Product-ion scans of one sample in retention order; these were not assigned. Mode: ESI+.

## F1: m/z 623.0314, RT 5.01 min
strong (>30%): 477.9860 540.0037 623.0323
medium (5-30%): 289.9287 331.9442 351.9504 353.9465 393.9635 413.9706 415.9666 455.9818 457.9803 475.9896 541.0070 558.0156
weak (<5%): 269.9215 287.9356 290.9136 291.9255 329.9479 333.9371 373.9549 559.0173

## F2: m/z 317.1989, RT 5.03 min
strong (>30%): 149.0697 243.1932 271.1902 317.2001
medium (5-30%): 105.0368 107.0163 107.0536 109.0688 119.0548 121.0709 122.0774 123.0871 125.0664 133.0360 133.0718 145.0744 147.0535 147.0900 150.0729 159.0910 161.1067 163.0876 171.0925 173.0721 173.1089 175.0878 187.0896 187.1249 189.1040 197.1104 201.1418 211.1274 215.1224 229.1385 253.1796 272.1932

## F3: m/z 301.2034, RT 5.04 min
strong (>30%): 109.0695 123.0869 133.0727 147.0904 199.1272 241.1774 255.1945 301.2041
medium (5-30%): 81.0340 93.0356 95.0512 105.0373 107.0532 119.0553 121.0704 131.0554 135.0893 143.0585 145.0748 148.0947 151.0854 157.0758 159.0910 161.1079 171.0932 173.1089 185.1097 193.1009 197.1103 200.1298 201.1422 213.1443 217.1023 242.1807 245.1383 256.1993

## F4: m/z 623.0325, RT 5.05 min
strong (>30%): 540.0040 623.0320
medium (5-30%): 289.9295 331.9428 351.9487 393.9623 413.9705 415.9665 455.9823 457.9786 475.9900 477.9846 541.0068 558.0150
weak (<5%): 290.9159 333.9401 353.9471

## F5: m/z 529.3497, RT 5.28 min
strong (>30%): 175.1243 439.3137 440.3212 451.3146 469.3252
medium (5-30%): 107.0538 135.0873 161.1085 163.1235 177.1391 187.1252 189.1428 190.1449 199.1271 201.1414 203.1223 205.1387 215.1240 217.1386 235.1517 241.1781 261.1343 289.1642 375.2956 393.3089 405.3081 421.3040 422.3069 423.3175 433.3043 452.3198 453.3201 470.3306 511.3368 526.4297 529.3464

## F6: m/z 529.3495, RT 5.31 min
strong (>30%): 439.3137 440.3188 451.3150 452.3165 469.3266
medium (5-30%): 95.0504 121.0717 135.0906 161.1093 175.1238 187.1238 189.1417 201.1436 203.1224 205.1377 215.1227 217.1394 231.1545 233.1339 235.1525 239.0886 289.1656 375.2953 387.2958 393.3054 405.3106 406.3105 421.3036 422.3076 423.3196 433.3026 441.3209 470.3315 471.3349 511.3361 529.3434

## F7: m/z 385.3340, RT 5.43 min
strong (>30%): 268.2847 292.2875 310.2988
medium (5-30%): 81.0340 83.0480 93.0363 95.0526 97.0328 97.0673 101.0389 107.0546 109.0682 111.0474 111.0851 121.0704 123.0873 130.0229 149.1057 165.0671 269.2874 282.2991 293.2772 311.3003 385.3328
weak (<5%): 375.1783

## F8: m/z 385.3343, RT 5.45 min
strong (>30%): 268.2845 292.2884 310.2979
medium (5-30%): 81.0326 83.0491 93.0361 95.0502 96.0469 97.0310 97.0681 101.0374 103.0175 107.0516 109.0694 111.0838 121.0701 123.0868 135.0888 149.1064 269.2889 275.2582 282.2994 293.2864 311.2942 312.2995 325.3122 385.3357
weak (<5%): 69.0306 85.0024 100.0412 110.0668 111.0503 126.0272 137.1055 173.1079 294.2887

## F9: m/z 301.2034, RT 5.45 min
strong (>30%): 133.0730 159.0922 173.1089
medium (5-30%): 105.0373 109.0700 117.0391 118.0434 131.0568 134.0760 143.0582 145.0738 147.0898 157.0744 174.1122 185.1097 199.1277
weak (<5%): 91.0182 110.0736 115.0230 119.0552 129.0404 132.0584 135.0877 148.0961 155.0588 160.0939 169.0770 171.0565 171.0925 183.0956 187.1270 197.1110 213.1453 241.1426 255.1911 301.2049

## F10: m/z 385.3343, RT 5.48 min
strong (>30%): 268.2857 310.2986
medium (5-30%): 69.0322 81.0342 83.0498 85.0036 93.0358 95.0506 96.0472 97.0308 97.0671 103.0170 107.0548 109.0684 110.0643 111.0482 111.0853 121.0707 135.0876 149.1056 269.2874 275.2552 292.2851 293.2721 311.2949 325.2960 385.3340
weak (<5%): 60.0051 100.0424 126.0257 137.1051 163.1279 270.2898 282.3028 294.2684 312.2990

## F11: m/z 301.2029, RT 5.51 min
strong (>30%): 131.0567 133.0727 159.0905 173.1092
medium (5-30%): 91.0193 105.0376 109.0711 117.0384 129.0385 134.0770 135.0884 143.0581 145.0747 147.0904 157.0788 165.0650 171.0897 174.1113 183.0925 185.1098 223.1285
weak (<5%): 95.0512 121.0711 148.0947 155.0595 160.0973 186.1112 199.1263 211.1308 255.1945

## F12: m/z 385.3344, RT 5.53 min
strong (>30%): 268.2841 269.2877 310.2996
medium (5-30%): 71.0454 81.0327 82.0285 83.0480 85.0054 85.0660 95.0507 96.0475 97.0306 97.0676 100.0437 101.0371 103.0170 107.0533 109.0694 111.0853 121.0681 123.0866 149.1061 179.1560 282.3012 292.2870 293.2700 293.2867 294.2668 311.2951 324.3171 325.2993 385.3302
weak (<5%): 119.0559 219.1893 275.2589 283.3042

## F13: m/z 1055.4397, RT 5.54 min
strong (>30%): 1055.4388
weak (<5%): 155.0447 156.0472 241.0962 255.0838 281.0891 367.1335 385.3250 453.1696 489.3181 539.2094 625.2423 626.2550 711.2902 712.2836 797.3195 798.3307 883.3675 969.4045 970.4045 1052.5739 1053.6111

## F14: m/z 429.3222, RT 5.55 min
strong (>30%): 92.0266 95.0467 107.0534 109.0692 111.0504 119.0555 121.0693 123.0858 131.0554 133.0739 143.0599 146.0760 147.0896 157.0755 159.0955 161.0699 161.1083 163.0848 169.0762 171.0935 173.1085 175.0900 177.1033 184.0512 185.1108 187.0890 200.0945 201.1429 203.1558 227.1266 227.1584 243.1618 247.1291 325.2465 427.3429

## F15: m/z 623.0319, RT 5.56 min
strong (>30%): 477.9859 540.0040 623.0321
medium (5-30%): 289.9299 331.9425 351.9512 373.9567 393.9627 413.9682 415.9659 455.9830 457.9803 475.9885 541.0059 558.0150
weak (<5%): 269.9223 287.9336 290.9124 291.9259 311.9344 329.9486 333.9403 353.9471 395.9595 478.9804

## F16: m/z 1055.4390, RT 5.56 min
strong (>30%): 1055.4388
weak (<5%): 175.0511 195.0423 281.0831 367.1330 368.1292 453.1765 539.2090 540.2153 587.3296 625.2454 626.2592 711.2881 712.2943 797.3308 798.3270 883.3554 969.3984

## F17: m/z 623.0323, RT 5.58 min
strong (>30%): 477.9853 540.0040 623.0322
medium (5-30%): 289.9296 331.9436 351.9501 393.9629 413.9707 415.9655 455.9818 457.9767 475.9896 541.0085 558.0151
weak (<5%): 269.9216 287.9345 291.9255 329.9462 353.9462 373.9570 395.9572 478.9863 559.0180

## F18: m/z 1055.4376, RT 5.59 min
strong (>30%): 1055.4354
weak (<5%): 281.0857 453.1649 609.2737 711.2900 797.3220

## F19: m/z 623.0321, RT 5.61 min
strong (>30%): 477.9850 540.0037 623.0304
medium (5-30%): 289.9293 331.9424 351.9503 393.9622 413.9697 415.9661 455.9819 457.9807 475.9890 541.0062 545.2147 558.0153 605.2389
weak (<5%): 125.9627 269.9225 287.9343 291.9260 329.9470 353.9464 373.9573 395.9579 478.9853

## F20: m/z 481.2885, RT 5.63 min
strong (>30%): 481.2892
medium (5-30%): 93.0365 107.0533 147.0885 161.1064 173.1101 189.1396 193.1028 201.1404 371.2913 389.2994 439.3150 479.2693 479.3107
weak (<5%): 241.1784 285.1701 325.2820

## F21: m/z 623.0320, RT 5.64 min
strong (>30%): 477.9850 540.0035 623.0321
medium (5-30%): 289.9294 331.9429 351.9493 393.9631 413.9712 415.9655 455.9830 457.9776 475.9893 541.0057 558.0159
weak (<5%): 269.9202 287.9326 311.9373 353.9452 373.9550 395.9596 559.0170

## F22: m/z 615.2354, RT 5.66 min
strong (>30%): 147.0168 165.0296 189.1427 201.1419 203.1602 437.3373 615.2346
medium (5-30%): 95.0504 123.0874 133.0731 137.1035 147.0899 149.1045 161.1089 163.1218 173.1123 175.1261 177.1427 185.1084 187.1244 191.1564 215.1586 247.1525 253.1761 255.1956 261.1692 299.1851 301.2028 315.1819 333.2322 391.3294 409.3417 411.3196 423.3586 435.3188 613.3623

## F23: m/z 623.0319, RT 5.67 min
strong (>30%): 540.0037 623.0319
medium (5-30%): 289.9297 331.9428 351.9521 393.9628 413.9705 415.9660 455.9824 475.9896 477.9857 541.0056 558.0164
weak (<5%): 287.9346 353.9479 457.9792 478.9818

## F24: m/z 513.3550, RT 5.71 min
strong (>30%): 513.3550
medium (5-30%): 107.0527 121.0716 123.0853 133.0729 147.0899 175.1268 177.1408 189.1408 190.1431 191.1585 217.1406 218.1421 235.1517 256.2471 271.1894 277.1649 283.2492 371.2088 407.3228 467.3466 468.3501 511.3009
weak (<5%): 135.0906 149.1045 159.0925 161.1061 187.1280 199.1259 201.1464 203.1605 207.1517 253.1771 317.2001 408.3280 435.3186

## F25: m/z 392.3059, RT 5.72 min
strong (>30%): 262.1621
medium (5-30%): 93.9911 136.0464 164.0787 178.0963 206.1294 263.1638 264.1697 374.2935
weak (<5%): 79.0176 80.9813 81.0328 95.0522 108.0093 119.0555 122.0312 137.0702 150.0630 157.0794 159.0943 175.1245 179.1053 183.0926 192.1139 199.1279 212.1441 221.1554 239.1265 250.1549 276.1761 290.1959 375.2954

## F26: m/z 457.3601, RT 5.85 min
strong (>30%): 109.0695 163.1240 177.1410 189.1419 191.1577 201.1428 203.1588 215.1592
medium (5-30%): 95.0516 105.0371 107.0534 119.0555 121.0710 133.0726 135.0895 145.0748 147.0903 149.1062 153.0658 159.0932 161.1086 173.1088 175.1241 187.1254 190.1458 204.1614 213.1457 217.1758 219.1534 229.1774 233.1697 249.1703 261.1698 391.3272 409.3427 437.3334

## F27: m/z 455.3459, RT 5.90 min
strong (>30%): 121.0712 163.1238 175.1245 177.1401 187.1261 189.1414 191.1583 201.1422 203.1583 411.3535
medium (5-30%): 95.0511 105.0364 107.0533 109.0696 119.0549 123.0864 131.0559 133.0721 135.0881 145.0732 147.0896 149.1053 159.0915 161.1084 173.1096 190.1446 207.1537 215.1603 217.1764 219.1545 229.1766 231.1926 233.1707 391.3282 409.3343 412.3599

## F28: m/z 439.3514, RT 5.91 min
strong (>30%): 189.1418 191.1571 203.1585
medium (5-30%): 95.0511 107.0532 109.0689 119.0553 121.0711 123.0862 133.0733 135.0878 137.1062 147.0901 149.1062 153.0648 161.1083 163.1231 167.0800 175.1243 177.1401 190.1445 192.1617 201.1434 204.1620 205.1740 215.1603 221.1720 249.1670 261.1698 439.3486
weak (<5%): 159.0906 187.1237 206.1778 217.1768 393.3430 437.1865

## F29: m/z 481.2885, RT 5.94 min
strong (>30%): 355.2153 481.2882
medium (5-30%): 356.2190
weak (<5%): 81.0334 107.0536 109.0676 159.0920 161.1093 168.0421 357.2234 373.2269 463.2745 479.2795 479.3102 479.3405

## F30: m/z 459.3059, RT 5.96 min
strong (>30%): 121.0706 135.0898 147.0897 149.1057 163.1234 189.1411 191.0844 191.1572 203.1587 315.2204 411.3548 457.3429
medium (5-30%): 93.0350 95.0521 107.0533 109.0688 119.0551 123.0866 125.1019 133.0740 159.0925 161.1083 164.1257 173.0724 175.1252 177.1395 187.1257 217.1768 219.1905 231.1931 245.1362 297.2431 315.2548 316.2223 393.3471 412.3579

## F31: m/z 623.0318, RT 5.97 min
strong (>30%): 477.9852 540.0040 623.0319
medium (5-30%): 289.9297 331.9434 351.9506 393.9629 413.9707 415.9658 455.9818 475.9885 538.2563 541.0059 558.0143 565.2427
weak (<5%): 269.9225 287.9336 311.9354 333.9378 353.9456 457.9789 478.9821 566.2505

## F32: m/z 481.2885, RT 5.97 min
strong (>30%): 355.2154 481.2882
medium (5-30%): 356.2194
weak (<5%): 109.0674 119.0546 123.0128 140.0452 147.0897 153.0648 167.0413 168.0406 189.1445 357.2202 373.2254 383.3281 479.2259 479.2715 479.3113 479.3440

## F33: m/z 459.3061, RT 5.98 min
strong (>30%): 149.1055 163.1245 315.2199 457.3455
medium (5-30%): 69.0310 83.0484 93.0361 95.0511 107.0527 109.0690 121.0707 123.0861 125.1029 133.0718 135.0877 145.0745 147.0903 150.1085 161.1065 171.0943 173.0734 175.1263 185.1095 189.1397 191.0841 191.1570 199.1266 203.1590 219.1918 231.1201 231.1924 316.2247 411.3521 412.3593 439.3499 442.3257

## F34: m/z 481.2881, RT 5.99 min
strong (>30%): 355.2146 481.2870
medium (5-30%): 168.0414 356.2185
weak (<5%): 95.0513 109.0668 112.0465 123.0878 133.0729 135.0928 140.0446 145.0417 146.0753 148.0949 163.0898 167.0516 197.1095 255.0876 357.2256 373.2261 478.3325 479.2713 479.3082 479.3489

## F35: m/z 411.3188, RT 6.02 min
strong (>30%): 69.0318 81.0327 83.0492 93.0348 107.0540 119.0554 131.0571 133.0733 143.0580 145.0742 147.0909 157.0737 159.0904 163.0855 169.0765 171.0922 173.1080 175.0879 177.1018 183.0938 185.1095 187.1278 195.0954 199.1267 201.1422 209.1099 211.1284 213.1455 223.1286 239.1642 251.1619 267.1619 269.1753 375.2992 393.3026 411.3175

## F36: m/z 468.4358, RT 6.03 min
strong (>30%): 311.2826 368.3430 468.4355
medium (5-30%): 85.0293 102.0581 123.0864 312.2845 328.3098 369.3453 465.3315 466.3360
weak (<5%): 67.0146 81.0343 83.0485 95.0519 103.0615 109.0657 128.0762 145.0744 149.1035 184.1470 199.1323 217.1380 225.1422 233.1349 264.1822 267.2549 296.2026 314.2405 329.3098 370.3470 394.3633 412.3657 447.2825 465.2855 466.2914

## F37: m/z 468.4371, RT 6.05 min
strong (>30%): 311.2825 368.3434 468.4381
medium (5-30%): 102.0589 312.2865 328.3086 369.3481
weak (<5%): 62.0195 81.0341 85.0295 123.0855 128.0782 177.1024 180.0829 184.1434 215.1589 296.2068 314.2318 329.3168 370.3557 413.3763 430.2724 447.2768 448.2849 453.3287 465.2849 465.3426 466.3250 466.3965

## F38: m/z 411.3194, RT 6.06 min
strong (>30%): 69.0297 81.0325 105.0355 107.0536 119.0551 121.0705 123.0150 133.0717 135.0907 145.0749 147.0885 155.0604 157.0760 163.1245 171.0929 175.0891 185.1090 187.1247 197.1117 201.1392 211.1261 223.1286 225.1467 241.1820 250.1568 251.1619 268.1620 269.1746 323.2173 375.2927 395.3563 411.3152
medium (5-30%): 159.0900 163.0869 195.0941 295.2268

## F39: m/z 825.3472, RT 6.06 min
strong (>30%): 184.0511 255.0854
medium (5-30%): 139.0109 147.0169 148.0251 227.0540 237.0748 238.0454 239.0507 240.0607 253.0697 254.0773 256.0901 265.1031 279.0872 279.1231 281.1009 295.1199 319.1200 518.1691 519.1727 559.2079 561.2227
weak (<5%): 145.0369 209.0756 251.0913 263.0911 277.1090 280.0918 301.1054 303.1266 317.1050 428.1591 467.3716 543.2195 560.2186

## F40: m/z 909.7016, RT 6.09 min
strong (>30%): 203.1586 205.1384 409.3396 410.3430 437.3357 455.3466
medium (5-30%): 163.1236 175.1247 177.1405 189.1426 191.1570 201.1429 204.1622 206.1415 247.1526 249.1686 329.2364 391.3286 411.3496 438.3383 456.3495
weak (<5%): 133.0725 187.1262 205.1736 207.1538 215.1618 217.1735 219.1551 221.1719 235.1516 245.1732 261.1689 392.3340 439.3448 451.3149 457.3512

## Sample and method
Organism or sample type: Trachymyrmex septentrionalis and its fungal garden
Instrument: impact HD
Run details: extract: dichloromethane:methanol 2:1; latitude and longitude as deposited: 34.59 N, 78.45 W; material: fungus garden
Project: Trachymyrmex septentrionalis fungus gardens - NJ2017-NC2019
